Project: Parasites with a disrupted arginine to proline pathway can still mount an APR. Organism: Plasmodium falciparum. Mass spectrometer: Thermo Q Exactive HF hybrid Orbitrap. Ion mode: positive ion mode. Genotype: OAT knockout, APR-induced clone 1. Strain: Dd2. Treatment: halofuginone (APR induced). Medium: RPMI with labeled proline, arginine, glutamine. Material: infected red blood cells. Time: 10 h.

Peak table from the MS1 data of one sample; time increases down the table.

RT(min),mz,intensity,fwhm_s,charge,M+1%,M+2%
3.96,666.132,5.0e5,9,-,-,-
3.98,198.185,3.7e6,2,-,-,-
3.98,100.076,3.0e6,3,-,-,-
3.98,196.170,2.7e6,6,-,-,-
3.98,195.088,1.4e6,2,-,-,-
3.98,114.092,2.8e6,2,-,-,-
3.98,187.225,1.4e6,2,-,-,-
3.98,745.232,5.1e5,5,1,47,-
4.00,187.225,1.4e6,2,-,-,-
4.00,102.128,5.4e5,2,-,-,-
4.00,153.077,4.5e5,2,-,-,-
4.00,692.228,7.2e5,5,1,42,-
4.02,158.027,1.0e6,7,-,-,-
4.02,153.077,4.5e5,3,-,-,-
4.03,102.128,5.2e5,2,-,-,-
4.05,102.128,5.1e5,2,-,-,-
4.07,198.185,3.7e6,4,-,-,-
4.07,100.076,2.9e6,1,-,-,-
4.07,151.096,1.6e6,7,-,-,-
4.07,177.043,4.3e5,13,-,-,-
4.09,198.185,3.7e6,2,-,-,-
4.09,196.170,2.6e6,3,1,14,-
4.09,250.988,1.6e6,7,-,-,-
4.10,118.065,4.8e5,11,-,-,-
4.10,102.128,4.3e5,1,-,-,-
4.10,74.096,3.9e5,7,-,-,-
4.10,151.096,1.7e6,3,-,-,-
4.12,198.185,3.6e6,1,-,-,-
4.12,158.027,1.1e6,8,-,-,-
4.13,151.096,1.5e6,4,-,-,-
4.13,198.185,3.6e6,8,-,-,-
4.13,194.067,1.1e6,13,-,-,-
4.13,177.043,4.5e5,5,-,-,-
4.13,102.128,4.4e5,3,-,-,-
4.13,153.077,4.4e5,19,-,-,-
4.14,100.076,2.7e6,4,-,-,-
4.16,279.093,1.3e6,37,-,-,-
4.18,250.988,1.5e6,5,-,-,-
4.18,102.128,4.3e5,3,-,-,-
4.19,158.027,1.2e6,2,-,-,-
4.20,100.076,2.7e6,4,-,-,-
4.20,195.088,1.1e6,1,-,-,-
4.20,177.043,5.0e5,2,-,-,-
4.22,121.040,5.7e5,3,-,-,-
4.22,664.197,4.2e5,5,-,-,-
4.22,130.159,4.9e5,12,-,-,-
4.23,196.170,2.6e6,8,-,-,-
4.23,139.050,1.0e6,8,1,7,-
4.23,121.040,6.6e5,6,-,-,-
4.24,177.043,5.5e5,3,-,-,-
4.24,158.027,1.1e6,3,-,-,-
4.25,141.000,4.6e5,12,-,-,-
4.26,618.155,2.0e6,6,1,37,7
4.26,654.132,1.5e6,6,1,37,30
4.26,125.091,1.3e6,1,-,-,-
4.26,671.159,9.7e5,7,1,37,28
4.27,177.043,4.9e5,1,-,-,-
4.28,198.185,3.5e6,8,-,-,-
4.28,196.170,2.5e6,2,-,-,-
4.28,187.225,2.4e6,1,-,-,-
4.28,195.123,4.2e5,2,-,-,-
4.29,717.164,1.1e6,5,1,37,28
4.29,664.161,1.8e6,5,1,39,-
4.29,158.027,1.2e6,2,-,-,-
4.29,700.137,6.4e5,5,1,37,29
4.31,141.000,4.4e5,3,-,-,-
4.31,177.043,5.6e5,2,-,-,-
4.32,130.159,8.2e5,6,-,-,-
4.32,114.092,5.6e5,3,-,-,-
4.32,195.088,8.2e5,3,-,-,-
4.33,216.085,8.0e5,38,-,-,-
4.34,100.076,2.5e6,2,-,-,-
4.34,195.088,7.6e5,1,-,-,-
4.36,250.988,1.3e6,3,-,-,-
4.36,102.128,4.0e5,7,-,-,-
4.37,118.065,6.2e5,9,-,-,-
4.37,141.000,5.0e5,3,-,-,-
4.37,158.027,1.5e6,4,-,-,-
4.38,195.088,7.8e5,6,-,-,-
4.38,114.092,5.4e5,6,-,-,-
4.38,703.184,1.7e6,4,1,40,32
4.38,177.043,6.3e5,6,-,-,-
4.39,187.225,4.0e6,7,-,-,-
4.39,650.181,3.5e6,4,1,41,9
4.39,195.123,2.4e6,6,-,-,-
4.39,250.988,1.3e6,2,-,-,-
4.39,130.159,1.2e6,5,-,-,-
4.40,100.076,2.8e6,2,-,-,-
4.40,141.000,5.1e5,1,-,-,-
4.40,197.173,4.0e5,28,-,-,-
4.40,198.185,3.6e6,6,-,-,-
4.40,648.166,4.2e5,7,1,46,-
4.41,102.128,4.2e5,7,-,-,-
4.41,74.096,4.1e5,2,-,-,-
4.41,158.027,1.5e6,2,-,-,-
4.42,100.076,2.7e6,3,-,-,-
4.43,177.043,6.0e5,2,-,-,-
4.44,202.217,5.0e5,19,-,-,-
4.44,298.096,3.9e6,7,1,11,4
4.44,250.988,1.4e6,8,-,-,-
4.44,265.003,7.1e5,65,-,-,-
4.44,136.062,4.4e5,7,-,-,-
4.44,288.289,2.4e6,5,-,-,-
4.44,314.091,2.3e6,7,1,12,5
4.46,100.076,2.8e6,4,-,-,-
4.46,196.170,2.6e6,13,-,-,-
4.46,177.043,5.4e5,2,-,-,-
4.47,141.000,6.8e5,4,-,-,-
4.47,158.027,1.9e6,4,-,-,-
4.48,130.159,1.9e6,5,-,-,-
4.49,195.088,5.7e5,2,-,-,-
4.50,158.027,1.8e6,1,-,-,-
4.50,195.123,8.7e5,2,-,-,-
4.50,141.000,6.7e5,3,-,-,-
4.51,130.159,2.0e6,2,-,-,-
4.51,125.091,1.0e6,1,-,-,-
4.52,158.027,2.2e6,3,-,-,-
4.53,130.159,2.2e6,2,-,-,-
4.53,177.044,5.3e5,18,-,-,-
4.54,198.185,3.7e6,3,-,-,-
4.56,141.000,7.7e5,2,-,-,-
4.56,102.128,4.2e5,5,-,-,-
4.56,118.065,8.6e5,10,-,-,-
4.57,141.000,7.5e5,2,-,-,-
4.60,100.076,2.6e6,2,-,-,-
4.60,158.027,2.3e6,4,-,-,-
4.61,130.159,2.8e6,2,-,-,-
4.62,198.185,3.5e6,10,-,-,-
4.62,100.076,2.6e6,5,-,-,-
4.62,125.090,9.0e5,2,1,5,-
4.63,118.065,9.7e5,6,-,-,-
4.64,202.217,8.7e5,7,-,-,-
4.65,216.085,1.4e6,32,1,11,-
4.65,125.090,8.7e5,2,1,4,-
4.66,202.217,1.1e6,1,-,-,-
4.66,139.050,8.3e5,2,-,-,-
4.66,195.088,7.7e5,16,-,-,-
4.67,158.027,2.4e6,5,-,-,-
4.67,141.000,9.4e5,5,-,-,-
4.67,550.629,5.2e5,3,1,45,10
4.68,186.217,5.3e5,8,-,-,-
4.69,130.159,3.7e6,2,-,-,-
4.69,139.050,1.3e6,2,-,-,-
4.69,250.988,1.2e6,26,-,-,-
4.69,202.217,1.1e6,2,-,-,-
4.69,98.512,3.9e5,13,-,-,-
4.69,186.224,1.3e6,2,-,-,-
4.70,141.000,7.8e5,2,-,-,-
4.71,100.076,2.5e6,5,-,-,-
4.72,139.050,1.3e6,2,-,-,-
4.72,599.503,1.1e6,4,1,42,-
4.73,601.519,2.7e6,3,1,44,-
4.73,198.185,3.6e6,6,-,-,-
4.73,196.170,2.3e6,6,-,-,-
4.75,225.098,6.2e5,9,1,7,-
4.75,147.040,4.9e5,1,-,-,-
4.75,313.273,1.2e6,8,-,-,-
4.75,573.487,5.5e5,4,1,42,-
4.76,100.076,2.6e6,2,-,-,-
4.76,575.503,1.6e6,4,1,42,-
4.76,118.065,9.3e5,5,-,-,-
4.77,158.027,2.6e6,4,-,-,-
4.77,141.000,8.1e5,5,-,-,-
4.78,577.519,2.2e6,5,1,37,8
4.78,326.378,9.1e5,3,1,21,-
4.78,186.217,8.1e5,10,-,-,-
4.80,242.284,9.9e5,3,1,17,-
4.80,360.362,6.1e5,2,1,30,-
4.80,202.217,1.8e6,7,-,-,-
4.80,298.346,1.3e6,2,1,20,-
4.81,118.065,9.4e5,2,-,-,-
4.82,244.263,1.8e6,8,-,-,-
4.82,286.274,5.4e5,12,-,-,-
4.83,198.185,3.3e6,1,-,-,-
4.83,100.076,2.6e6,5,-,-,-
4.83,270.315,7.2e5,3,1,25,-
4.83,358.331,6.0e5,10,1,24,-
4.83,187.219,5.1e5,2,-,-,-
4.83,316.284,4.3e5,10,1,18,-
4.83,98.512,4.2e5,3,-,-,-
4.84,196.170,2.3e6,2,-,-,-
4.84,118.065,8.8e5,1,-,-,-
4.85,198.185,3.4e6,2,-,-,-
4.85,177.044,5.9e5,12,-,-,-
4.85,110.020,3.8e5,5,-,-,-
4.86,330.300,1.6e6,11,1,25,-
4.86,239.149,9.6e5,6,-,-,-
4.86,187.144,8.8e5,12,-,-,-
4.86,202.217,2.7e6,5,1,13,-
4.86,158.027,1.8e6,1,-,-,-
4.87,118.065,8.7e5,3,-,-,-
4.87,100.076,2.5e6,1,-,-,-
4.88,187.219,7.6e5,4,-,-,-
4.88,368.424,8.9e5,3,1,29,-
4.88,272.294,7.1e5,8,1,20,-
4.88,300.289,3.0e6,3,1,19,2
4.88,196.170,2.3e6,3,-,-,-
4.89,158.027,2.3e6,2,-,-,-
4.89,216.085,1.2e6,3,-,-,-
4.90,244.263,2.6e6,2,1,18,-
